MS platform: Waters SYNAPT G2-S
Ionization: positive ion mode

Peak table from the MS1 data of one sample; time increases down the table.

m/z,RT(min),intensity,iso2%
269.111,5.83,1.0e3,-
146.081,5.83,8.1e2,-
100.076,5.83,5.5e2,-
229.118,5.85,5.9e2,-
686.196,5.85,5.4e2,-
186.106,5.85,4.7e2,-
158.081,5.85,4.4e2,-
130.050,5.87,2.4e3,-
229.129,5.87,1.4e3,-
166.097,5.87,1.1e3,-
249.025,5.87,1.0e3,-
279.170,5.87,9.3e2,-
194.042,5.87,8.6e2,-
227.043,5.87,8.1e2,-
264.998,5.87,6.5e2,-
195.112,5.87,5.0e2,-
459.136,5.87,4.6e2,-
309.095,5.88,2.1e3,-
253.129,5.88,1.3e3,-
233.050,5.88,1.2e3,-
685.201,5.88,9.5e2,-
152.082,5.90,1.7e3,-
230.157,5.90,1.5e3,-
156.077,5.90,1.4e3,-
180.077,5.90,1.1e3,-
220.068,5.90,8.5e2,-
199.069,5.90,4.4e2,-
261.123,5.92,1.6e3,-
290.122,5.92,5.8e2,-
187.046,5.95,1.3e3,-
181.037,5.95,1.2e3,-
240.054,5.95,7.4e2,-
307.099,5.95,7.0e2,-
203.020,5.95,5.2e2,-
343.063,5.96,9.1e2,-
282.181,5.96,6.0e2,-
104.071,5.98,5.4e2,-
252.160,5.98,5.0e2,-
833.233,5.98,4.8e2,-
153.041,6.00,1.2e3,-
209.128,6.00,9.4e2,-
239.139,6.00,9.3e2,-
134.097,6.00,8.3e2,-
323.039,6.00,5.3e2,-
136.062,6.00,4.8e2,-
196.097,6.00,4.8e2,-
283.140,6.02,2.2e3,-
280.165,6.02,1.2e3,-
204.134,6.02,1.2e3,-
413.123,6.02,9.8e2,-
124.025,6.02,8.1e2,-
686.199,6.02,7.8e2,-
832.238,6.02,7.7e2,55
303.112,6.02,7.3e2,94
127.051,6.02,5.4e2,-
269.123,6.02,5.4e2,-
200.102,6.02,5.2e2,-
144.045,6.03,1.2e3,-
173.092,6.03,9.3e2,-
760.218,6.03,8.5e2,-
238.074,6.03,7.2e2,-
120.011,6.03,6.4e2,-
272.076,6.03,6.3e2,-
224.091,6.03,5.1e2,-
735.100,6.03,4.8e2,-
201.984,6.03,4.5e2,-
200.011,6.05,1.8e3,-
697.145,6.05,1.2e3,-
159.029,6.05,1.1e3,-
382.050,6.05,1.0e3,-
759.221,6.05,1.0e3,-
180.112,6.05,4.5e2,-
719.127,6.05,4.4e2,-
190.118,6.07,2.0e3,-
325.089,6.07,1.4e3,-
204.068,6.07,5.6e2,-
158.118,6.07,5.2e2,-
481.175,6.07,5.2e2,-
256.069,6.08,1.4e3,-
155.082,6.08,1.3e3,-
159.077,6.08,6.8e2,-
197.053,6.08,5.8e2,-
262.128,6.08,5.7e2,-
497.153,6.08,5.2e2,-
223.068,6.08,5.2e2,-
335.094,6.08,4.6e2,-
256.167,6.10,4.6e2,-
164.117,6.12,2.1e3,-
293.122,6.14,2.2e3,-
229.129,6.14,1.1e3,-
275.159,6.14,8.0e2,-
113.024,6.15,2.1e3,-
311.037,6.15,1.1e3,-
327.011,6.15,6.3e2,-
348.992,6.15,5.5e2,-
334.176,6.17,6.9e2,-
437.154,6.22,6.0e2,-
189.087,6.23,2.1e3,-
189.125,6.23,4.3e2,-
362.368,6.25,6.5e2,-
241.129,6.25,5.3e2,-
265.155,6.27,1.4e3,-
255.133,6.27,1.2e3,-
143.034,6.27,1.1e3,-
202.070,6.27,7.3e2,-
266.155,6.27,5.2e2,-
381.018,6.27,4.4e2,-
359.036,6.27,4.3e2,-
251.138,6.28,9.8e2,-
343.062,6.28,9.3e2,-
269.123,6.28,5.7e2,-
382.110,6.28,5.6e2,-
239.139,6.30,1.0e3,-
134.097,6.30,9.3e2,-
145.050,6.30,7.0e2,-
173.092,6.30,7.0e2,-
197.129,6.30,4.7e2,-
273.075,6.30,4.5e2,-
325.088,6.32,1.4e3,-
326.087,6.32,5.8e2,-
323.217,6.34,8.9e2,-
162.447,6.34,4.8e2,-
125.090,6.34,4.7e2,-
395.096,6.35,1.3e3,44
592.296,6.35,1.1e3,-
154.134,6.35,6.4e2,-
115.050,6.35,5.2e2,-
432.171,6.35,4.3e2,-
346.054,6.37,6.7e2,-
217.154,6.37,6.5e2,-
133.073,6.37,6.1e2,-
394.214,6.37,5.4e2,-
114.066,6.39,1.6e3,-
136.048,6.39,1.2e3,-
170.033,6.39,9.9e2,-
196.057,6.39,8.8e2,-
154.059,6.39,5.6e2,-
171.095,6.39,4.7e2,-
152.057,6.40,1.5e3,-
203.139,6.40,5.4e2,-
109.076,6.40,4.5e2,-
244.129,6.42,1.5e3,-
198.124,6.42,8.7e2,-
168.065,6.42,8.5e2,-
264.159,6.42,8.0e2,-
192.074,6.42,4.8e2,-
310.176,6.44,7.2e2,-
169.036,6.44,7.1e2,-
152.071,6.44,4.7e2,-
242.157,6.46,1.0e3,-
266.149,6.46,9.8e2,-
346.222,6.46,7.8e2,-
362.368,6.46,6.7e2,-
281.098,6.46,6.2e2,-
238.143,6.48,7.6e2,-
332.132,6.48,6.3e2,-
203.102,6.48,5.0e2,-
159.044,6.48,4.4e2,-
190.143,6.50,2.1e3,-
189.087,6.50,2.1e3,-
243.145,6.50,7.3e2,-
382.110,6.50,5.8e2,-
242.149,6.52,5.1e2,-
180.102,6.54,1.5e3,-
319.125,6.55,2.1e3,-
335.099,6.55,1.7e3,-
383.077,6.55,8.4e2,-
283.139,6.55,6.6e2,-
138.055,6.55,6.2e2,-
297.756,6.55,6.0e2,-
156.066,6.55,5.7e2,-
297.784,6.55,4.8e2,-
128.070,6.55,4.6e2,-
297.650,6.55,4.5e2,-
447.090,6.57,2.4e3,-
279.133,6.57,2.0e3,-
211.143,6.57,1.4e3,-
271.059,6.57,1.2e3,-
297.733,6.57,5.8e2,-
144.113,6.59,7.9e2,-
297.724,6.59,6.2e2,-
101.034,6.59,5.6e2,-
297.121,6.59,5.0e2,-
297.816,6.59,4.5e2,-
159.076,6.60,8.8e2,-
112.076,6.62,7.6e2,-
167.070,6.62,7.5e2,-
228.068,6.62,4.9e2,-
111.055,6.64,9.7e2,-
104.071,6.66,2.4e3,-
344.206,6.66,2.3e3,-
175.107,6.66,1.2e3,-
383.081,6.66,1.0e3,-
238.143,6.66,5.8e2,-
245.112,6.66,5.7e2,-
592.295,6.67,1.8e3,-
310.175,6.69,8.2e2,-
143.033,6.69,7.3e2,-
367.148,6.71,1.7e3,-
316.211,6.71,1.2e3,-
